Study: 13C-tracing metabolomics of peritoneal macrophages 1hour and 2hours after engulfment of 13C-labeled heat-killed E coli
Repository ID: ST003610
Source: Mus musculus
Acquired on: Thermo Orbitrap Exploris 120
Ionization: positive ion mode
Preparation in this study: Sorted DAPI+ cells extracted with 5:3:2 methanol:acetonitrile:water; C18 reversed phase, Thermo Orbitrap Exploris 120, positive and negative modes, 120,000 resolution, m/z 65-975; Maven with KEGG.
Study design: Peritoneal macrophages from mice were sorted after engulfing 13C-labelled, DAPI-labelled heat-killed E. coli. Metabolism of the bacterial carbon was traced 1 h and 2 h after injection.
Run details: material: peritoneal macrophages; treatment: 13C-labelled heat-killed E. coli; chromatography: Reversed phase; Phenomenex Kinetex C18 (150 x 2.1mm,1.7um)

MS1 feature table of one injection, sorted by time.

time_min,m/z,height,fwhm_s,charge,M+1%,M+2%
1.72,276.897,4.1e4,2,-,-,-
1.72,231.170,3.4e5,2,1,8,-
1.72,283.175,2.8e5,1,-,-,-
1.72,141.114,2.3e5,12,-,-,-
1.72,305.157,9.3e4,2,-,-,-
1.72,112.520,6.2e4,3,-,-,-
1.72,465.851,4.5e4,1,-,-,-
1.72,143.107,4.3e4,3,-,-,-
1.72,319.136,4.0e4,1,-,-,-
1.73,269.095,4.0e5,1,-,-,-
1.73,201.008,3.3e5,5,-,-,-
1.73,314.181,8.2e4,1,-,-,-
1.73,155.993,5.1e4,1,-,-,-
1.73,115.076,4.4e4,3,-,-,-
1.73,158.003,1.9e5,8,-,-,-
1.73,265.155,1.5e5,2,-,-,-
1.73,183.099,5.6e4,2,-,-,-
1.74,713.370,1.0e6,1,-,-,-
1.74,713.203,9.3e5,1,3,103,-
1.74,713.705,5.5e5,1,-,-,-
1.74,344.228,4.9e5,1,-,-,-
1.74,855.843,3.5e5,1,-,-,-
1.74,713.036,3.4e5,1,1,33,-
1.74,855.642,3.0e5,1,-,-,-
1.74,856.043,3.0e5,1,-,-,-
1.74,611.747,2.8e5,1,-,-,-
1.74,611.604,2.4e5,1,-,-,-
1.74,611.461,2.1e5,1,-,-,-
1.74,856.244,1.7e5,1,-,-,-
1.74,855.442,1.3e5,1,1,63,-
1.74,327.201,1.3e5,1,-,-,-
1.74,611.890,1.2e5,1,-,-,-
1.74,596.817,1.1e5,1,-,-,-
1.74,611.317,1.1e5,1,-,-,-
1.74,716.178,8.0e4,1,-,-,-
1.74,295.165,7.7e4,2,-,-,-
1.74,229.137,7.7e4,2,-,-,-
1.74,349.183,6.2e4,1,-,-,-
1.74,830.224,7.7e5,1,-,-,-
1.74,830.024,7.5e5,1,1,11,-
1.74,830.424,6.0e5,1,-,-,-
1.74,692.355,5.3e5,1,-,-,-
1.74,691.687,4.4e5,1,1,40,-
1.74,830.625,4.2e5,1,-,-,-
1.74,829.823,3.1e5,1,1,63,-
1.74,690.360,1.9e5,1,-,-,-
1.74,690.561,1.1e5,1,-,-,-
1.74,358.207,1.0e5,1,-,-,-
1.75,245.186,4.8e5,2,1,13,-
1.75,388.254,4.1e5,1,-,-,-
1.75,808.999,2.3e5,1,-,-,-
1.75,416.250,2.1e5,1,-,-,-
1.75,846.215,1.8e5,1,-,-,-
1.75,834.610,1.7e5,1,-,-,-
1.75,690.160,1.7e5,1,-,-,-
1.75,834.410,1.5e5,1,-,-,-
1.75,808.797,1.5e5,1,-,-,-
1.75,835.011,9.9e4,1,-,-,-
1.75,707.628,8.9e4,1,-,-,-
1.75,834.811,7.4e4,1,-,-,-
1.75,246.170,6.1e4,1,-,-,-
1.75,167.107,4.5e4,3,-,-,-
1.75,835.211,4.0e4,1,-,-,-
1.75,432.280,3.3e5,1,-,-,-
1.75,846.014,2.2e5,1,-,-,-
1.75,675.353,2.1e5,1,-,-,-
1.75,809.199,1.7e5,1,-,-,-
1.75,402.233,9.0e4,1,-,-,-
1.75,225.110,6.2e4,2,-,-,-
1.75,329.150,5.6e4,1,-,-,-
1.75,675.103,1.3e5,1,2,97,-
1.75,202.043,8.4e4,1,-,-,-
1.75,164.143,6.8e4,4,-,-,-
1.75,242.035,5.4e4,3,-,-,-
1.76,476.307,2.5e5,1,-,-,-
1.76,668.935,1.4e5,1,-,-,-
1.76,357.215,1.0e5,2,-,-,-
1.76,227.125,7.0e4,3,-,-,-
1.76,255.157,5.6e4,1,-,-,-
1.76,279.170,3.6e5,1,-,-,-
1.76,749.945,2.2e5,1,-,-,-
1.76,520.333,1.9e5,2,-,-,-
1.76,669.135,1.2e5,1,-,-,-
1.77,176.143,5.0e5,3,-,-,-
1.77,564.359,1.2e5,1,-,-,-
1.77,403.233,6.2e5,19,-,-,-
1.77,781.814,1.2e5,3,-,-,-
1.77,213.148,1.2e5,3,-,-,-
1.77,154.967,1.0e5,11,-,-,-
1.77,329.160,8.1e4,2,-,-,-
1.77,141.091,6.0e4,2,-,-,-
1.78,189.149,7.0e5,2,-,-,-
1.78,253.141,1.8e5,2,-,-,-
1.78,459.257,1.7e5,3,-,-,-
1.78,782.780,1.5e5,1,-,-,-
1.78,112.519,1.3e5,6,-,-,-
1.78,169.977,1.1e5,14,-,-,-
1.78,734.885,9.6e4,1,-,-,-
1.78,80.049,7.1e4,8,-,-,-
1.78,211.130,5.6e5,2,-,-,-
1.78,547.781,3.8e5,1,2,63,-
1.78,90.009,3.6e5,10,-,-,-
1.78,125.986,1.9e5,11,-,-,-
1.78,215.125,1.6e5,2,-,-,-
1.78,782.703,1.4e5,2,-,-,-
1.78,90.007,1.3e5,7,-,-,-
1.78,174.128,1.2e5,5,-,-,-
1.78,822.911,1.0e5,3,-,-,-
1.78,191.001,9.5e4,9,-,-,-
1.78,153.127,9.4e4,2,-,-,-
1.78,178.159,8.0e4,4,-,-,-
1.79,847.844,1.3e5,2,-,-,-
1.79,190.159,9.5e4,3,-,-,-
1.79,91.028,8.1e4,3,-,-,-
1.79,113.096,1.2e5,3,-,-,-
1.79,822.858,1.1e5,2,-,-,-
1.79,85.084,1.1e5,8,-,-,-
1.79,108.518,9.8e4,10,-,-,-
1.79,726.869,9.8e4,2,-,-,-
1.79,781.615,8.9e4,3,-,-,-
1.79,195.138,7.7e4,6,-,-,-
1.79,363.238,3.1e5,3,-,-,-
1.79,239.175,2.6e5,3,-,-,-
1.79,255.157,1.5e5,2,-,-,-
1.79,139.963,8.3e4,12,-,-,-
1.79,95.044,7.1e4,6,-,-,-
1.80,77.999,4.0e5,11,-,-,-
1.80,304.154,1.7e5,1,-,-,-
1.80,101.509,1.1e5,14,-,-,-
1.80,120.026,8.9e4,13,-,-,-
1.80,99.014,8.8e5,14,-,-,-
1.80,94.045,5.1e5,12,-,-,-
1.80,214.141,1.8e5,2,-,-,-
1.80,100.076,1.8e5,16,-,-,-
1.80,100.011,1.7e5,73,-,-,-
1.80,126.972,1.7e5,11,-,-,-
1.80,183.988,1.2e5,4,-,-,-
1.80,847.927,1.2e5,3,-,-,-
1.80,114.964,9.3e4,9,-,-,-
1.80,119.029,8.0e4,4,-,-,-
1.80,140.951,7.8e4,7,-,-,-
1.81,99.013,2.7e5,12,-,-,-
1.81,345.227,1.9e5,2,-,-,-
1.81,111.969,1.8e5,10,-,-,-
1.81,385.220,1.6e5,3,-,-,-
1.81,169.122,1.6e5,3,-,-,-
1.81,99.011,1.1e5,12,-,-,-
1.81,218.211,9.4e4,1,-,-,-
1.81,125.964,8.8e4,10,-,-,-
1.81,118.086,2.1e5,70,-,-,-
1.81,170.096,1.5e5,64,-,-,-
1.81,202.159,1.4e5,4,-,-,-
1.81,404.236,1.3e5,19,-,-,-
1.81,343.211,1.3e5,19,-,-,-
1.81,112.528,8.0e4,5,-,-,-
1.82,167.013,1.7e5,11,-,-,-
1.82,109.524,1.1e5,10,-,-,-
1.82,172.133,8.6e4,2,-,-,-
1.82,153.091,5.5e4,4,-,-,-
1.82,174.953,2.4e5,12,-,-,-
1.82,184.485,1.6e5,12,-,-,-
1.82,98.014,1.5e5,16,-,-,-
1.82,191.164,6.0e4,3,-,-,-
1.82,282.910,5.9e4,5,-,-,-
1.83,131.974,6.5e5,6,-,-,-
1.83,159.969,5.3e5,13,-,-,-
1.83,118.528,5.1e5,14,-,-,-
1.83,195.993,4.1e5,16,-,-,-
1.83,353.117,3.3e5,2,-,-,-
1.83,116.524,1.7e5,10,-,-,-
1.83,257.168,1.3e5,3,-,-,-
1.83,169.086,7.5e4,4,-,-,-
1.83,101.012,7.4e4,3,-,-,-
1.83,194.116,6.3e4,4,-,-,-
1.83,308.858,5.6e4,6,-,-,-
1.83,129.979,4.8e4,5,-,-,-
1.83,97.515,8.0e5,14,-,-,-
1.83,181.996,1.5e5,12,-,-,-
1.83,200.996,1.5e5,11,-,-,-
1.83,309.127,1.4e5,2,-,-,-
1.83,185.154,1.3e5,3,-,-,-
1.83,241.180,1.0e5,4,-,-,-
1.83,396.903,6.5e4,7,-,-,-
1.83,155.975,6.1e4,6,-,-,-
1.83,386.874,5.1e4,6,-,-,-
1.83,142.960,4.8e4,6,-,-,-
1.84,90.009,4.5e5,9,-,-,-
1.84,235.094,1.2e5,3,-,-,-
1.84,102.536,1.1e5,10,-,-,-
1.84,419.264,8.8e4,2,-,-,-
1.84,176.952,6.8e4,12,-,-,-
1.84,281.172,6.6e4,4,-,-,-
1.84,448.291,5.6e4,16,-,-,-
1.84,185.983,5.5e4,9,-,-,-
1.84,223.180,1.8e5,5,-,-,-
1.84,273.167,1.5e5,2,-,-,-
1.84,251.185,1.2e5,2,-,-,-
1.84,114.967,8.7e4,7,-,-,-
1.84,94.546,5.2e4,7,-,-,-
1.84,196.994,4.1e4,8,-,-,-
1.84,172.956,6.7e5,7,-,-,-
1.84,88.509,4.0e5,13,-,-,-
1.84,183.988,1.7e5,8,-,-,-
1.84,155.991,1.0e5,11,-,-,-
1.84,252.973,6.5e4,10,-,-,-
1.84,201.185,5.1e4,1,-,-,-
1.84,170.961,4.9e4,6,-,-,-
1.84,117.530,4.9e4,6,-,-,-
1.84,143.107,3.9e4,3,-,-,-
1.85,115.076,3.1e5,3,-,-,-
1.85,110.519,2.5e5,12,-,-,-
1.85,122.547,1.7e5,10,-,-,-
1.85,137.133,1.6e5,2,-,-,-
1.85,131.930,9.8e4,10,-,-,-
1.85,196.017,7.7e4,10,-,-,-
1.85,193.504,7.6e4,6,-,-,-
1.85,261.465,4.7e4,7,-,-,-
1.85,247.468,4.2e4,4,-,-,-
1.85,101.060,3.9e4,2,-,-,-
1.85,178.991,2.2e5,13,-,-,-
1.85,117.960,2.1e5,12,-,-,-
1.85,89.008,1.0e5,19,-,-,-
1.85,172.006,7.6e4,7,-,-,-
1.85,269.137,5.6e4,5,-,-,-
1.85,157.988,5.5e4,9,-,-,-
1.85,83.536,4.8e4,2,-,-,-
1.85,464.322,4.7e4,3,-,-,-
1.85,355.876,4.4e4,5,-,-,-
1.85,167.986,4.3e4,10,-,-,-
1.86,441.246,3.2e5,4,1,24,-
1.86,167.999,1.7e5,12,-,-,-
1.86,165.983,1.3e5,14,-,-,-
1.86,119.536,1.2e5,11,-,-,-
1.86,329.159,7.0e4,11,-,-,-
1.86,143.959,6.8e4,12,-,-,-
1.86,202.126,6.0e4,5,-,-,-
1.86,271.115,5.7e4,3,-,-,-
1.86,160.984,5.3e4,9,-,-,-
1.86,184.115,4.5e4,2,-,-,-
1.86,119.514,4.5e4,5,-,-,-
1.86,68.993,2.6e5,11,-,-,-
1.86,217.180,1.9e5,4,-,-,-
1.86,287.889,1.7e5,10,-,-,-
1.86,401.253,1.3e5,4,-,-,-
1.86,328.915,9.9e4,9,-,-,-
1.86,405.285,8.7e4,2,-,-,-
1.86,339.141,6.1e4,2,-,-,-
1.86,153.993,4.6e4,11,-,-,-
1.86,112.967,4.4e4,10,-,-,-
1.87,156.991,6.0e5,5,-,-,-
1.87,502.293,4.6e5,5,1,29,-
1.87,309.206,7.0e4,5,-,-,-
1.87,423.295,6.8e4,2,-,-,-
1.87,128.107,6.7e4,3,-,-,-
1.87,209.201,5.8e4,3,-,-,-
1.87,305.899,5.2e4,5,-,-,-
1.87,243.195,5.1e4,6,-,-,-
1.87,228.175,4.7e4,4,-,-,-
1.87,105.016,4.2e4,2,-,-,-
1.87,445.277,4.0e4,2,-,-,-
1.87,114.073,8.2e5,7,1,5,-
1.87,199.169,5.0e5,2,1,14,-
1.87,115.964,4.9e5,12,-,-,-
1.87,112.519,1.9e5,15,-,-,-
1.87,303.058,1.7e5,12,-,-,-
1.87,291.196,1.3e5,4,-,-,-
1.87,213.983,8.5e4,8,-,-,-
1.87,187.133,8.3e4,3,-,-,-
1.87,278.610,8.0e4,4,-,-,-
1.87,326.937,4.8e4,9,-,-,-
1.87,346.009,4.2e4,10,-,-,-
1.87,131.022,4.2e4,9,-,-,-
1.88,130.533,4.6e5,11,-,-,-
1.88,246.243,3.8e5,2,1,15,-
1.88,239.162,1.9e5,3,-,-,-
1.88,180.990,1.9e5,11,-,-,-
1.88,133.975,8.3e4,9,-,-,-
1.88,207.186,7.8e4,6,-,-,-
1.88,188.201,7.6e4,2,-,-,-
1.88,131.035,6.5e4,8,-,-,-
1.88,297.055,6.0e4,1,-,-,-
1.88,202.217,5.0e4,1,-,-,-
1.88,94.547,4.6e4,3,-,-,-
1.88,224.012,4.5e4,10,-,-,-
1.88,142.991,4.3e4,10,-,-,-
1.88,115.073,4.2e4,5,-,-,-
1.88,209.116,4.2e4,3,-,-,-
1.88,172.956,6.6e5,5,1,7,-
1.88,156.991,6.5e5,6,-,-,-
1.88,158.986,3.0e5,11,-,-,-
1.88,152.995,2.0e5,11,-,-,-
1.88,167.107,6.1e4,14,-,-,-
1.88,300.290,5.9e4,2,-,-,-
1.88,176.954,5.3e4,9,-,-,-
1.88,331.209,5.1e4,2,-,-,-
1.89,109.101,5.5e5,2,1,13,-
1.89,186.981,3.7e5,15,-,-,-
1.89,127.112,2.7e5,2,-,-,-
1.89,140.996,1.2e5,15,-,-,-
1.89,145.122,1.0e5,3,-,-,-
1.89,309.227,6.7e4,2,-,-,-
1.89,138.995,6.4e4,9,-,-,-
1.89,293.999,5.1e4,7,-,-,-
1.89,321.069,4.5e4,9,-,-,-
1.89,197.037,4.2e4,6,-,-,-
1.89,185.115,8.9e5,2,1,9,-
1.89,100.510,7.6e5,24,-,-,-
1.89,163.133,5.0e5,2,-,-,-
1.89,110.521,4.3e5,11,-,-,-
1.89,318.887,1.0e5,8,-,-,-
1.89,107.071,8.8e4,2,-,-,-
1.89,119.029,7.4e4,4,-,-,-
1.89,283.188,5.3e4,5,-,-,-
1.89,222.606,4.6e4,3,-,-,-
1.89,202.016,4.4e4,1,-,-,-
1.89,120.526,4.0e4,5,-,-,-
1.89,130.522,2.7e5,12,-,-,-
1.89,212.165,8.1e4,2,-,-,-
1.89,91.009,6.2e4,4,-,-,-
1.89,307.248,5.0e4,2,-,-,-
1.90,345.227,3.4e5,3,1,20,-
1.90,229.141,8.3e4,4,-,-,-
1.90,188.979,6.5e4,9,-,-,-
1.90,230.175,6.0e4,2,-,-,-
1.90,108.023,6.0e4,4,-,-,-
1.90,101.012,5.4e4,6,-,-,-
1.90,123.081,4.1e4,2,-,-,-
1.90,184.986,9.6e5,11,1,6,-
1.90,111.522,8.8e5,12,-,-,-
1.90,367.209,4.1e5,2,1,24,-
1.90,112.520,3.4e5,12,-,-,-
1.90,349.258,2.0e5,3,1,16,-
1.90,114.017,1.6e5,10,-,-,-
1.90,207.159,1.3e5,2,-,-,-
1.90,279.019,7.6e4,1,-,-,-
1.90,302.305,6.7e4,1,-,-,-
1.90,289.889,6.7e4,8,-,-,-
1.90,113.518,6.5e4,2,-,-,-
1.90,482.361,5.5e4,9,-,-,-
1.90,251.162,5.1e4,5,-,-,-
1.91,139.988,5.3e5,12,1,6,42
1.91,327.217,4.5e5,2,1,16,-
1.91,91.505,3.3e5,14,-,-,-
1.91,132.035,1.2e5,7,-,-,-
1.91,165.991,1.0e5,10,-,-,-
1.91,313.237,9.3e4,3,-,-,-
1.91,371.240,8.7e4,3,-,-,-
1.91,411.304,8.4e4,5,-,-,-
1.91,179.107,4.7e4,7,-,-,-
1.91,253.177,4.4e4,2,-,-,-
1.91,119.014,3.0e5,13,-,-,-
1.91,174.957,1.8e5,11,-,-,-
1.91,268.063,1.1e5,2,-,-,-
1.91,310.162,9.7e4,6,-,-,-
1.91,390.285,7.3e4,2,-,-,-
1.91,133.530,6.4e4,11,-,-,-
1.91,92.504,5.7e4,8,-,-,-
1.91,528.309,5.1e4,4,-,-,-
1.91,270.063,4.7e4,2,-,-,-
1.92,90.507,9.8e5,12,-,-,-
1.92,109.522,2.5e5,33,-,-,-
1.92,213.185,1.4e5,3,-,-,-
1.92,209.013,1.2e5,11,-,-,-
1.92,183.078,7.1e4,1,-,-,-
1.92,233.078,6.9e4,2,-,-,-
1.92,269.211,6.6e4,12,-,-,-
1.92,232.137,5.2e4,2,-,-,-
1.92,197.117,4.6e4,5,-,-,-
1.92,320.887,4.5e4,8,-,-,-
1.92,283.263,1.1e5,33,-,-,-
1.92,219.195,9.5e4,2,-,-,-
1.92,119.528,9.4e4,11,-,-,-
1.92,353.145,8.3e4,1,-,-,-
1.92,183.138,7.6e4,6,-,-,-
1.92,216.196,4.8e4,2,-,-,-
1.92,378.249,4.6e4,5,-,-,-
1.92,318.191,4.6e4,3,-,-,-
1.93,200.165,5.5e4,2,-,-,-
1.93,335.106,5.3e4,2,-,-,-
1.93,215.983,4.8e4,10,-,-,-
1.93,222.146,4.3e4,2,-,-,-
1.93,249.957,4.2e4,1,-,-,-
1.93,132.531,4.6e5,12,-,-,-
1.93,110.023,1.1e5,4,-,-,-
1.93,399.764,1.0e5,11,2,59,-
1.93,295.152,5.9e4,3,-,-,-
1.93,420.258,5.8e4,4,-,-,-
1.93,133.033,5.1e4,7,-,-,-
1.93,229.216,4.9e4,2,-,-,-
1.93,201.185,4.1e4,1,-,-,-
1.93,323.147,4.0e4,5,-,-,-
1.93,415.202,6.1e4,2,-,-,-
1.93,376.233,4.5e4,6,-,-,-
1.94,524.371,7.4e5,11,-,-,-
1.94,226.180,6.1e5,2,1,16,-
1.94,244.191,5.3e5,2,1,15,-
1.94,111.519,3.6e5,12,-,-,-
1.94,266.173,2.2e5,2,-,-,-
1.94,205.017,8.7e4,13,-,-,-
1.94,163.991,5.7e4,9,-,-,-
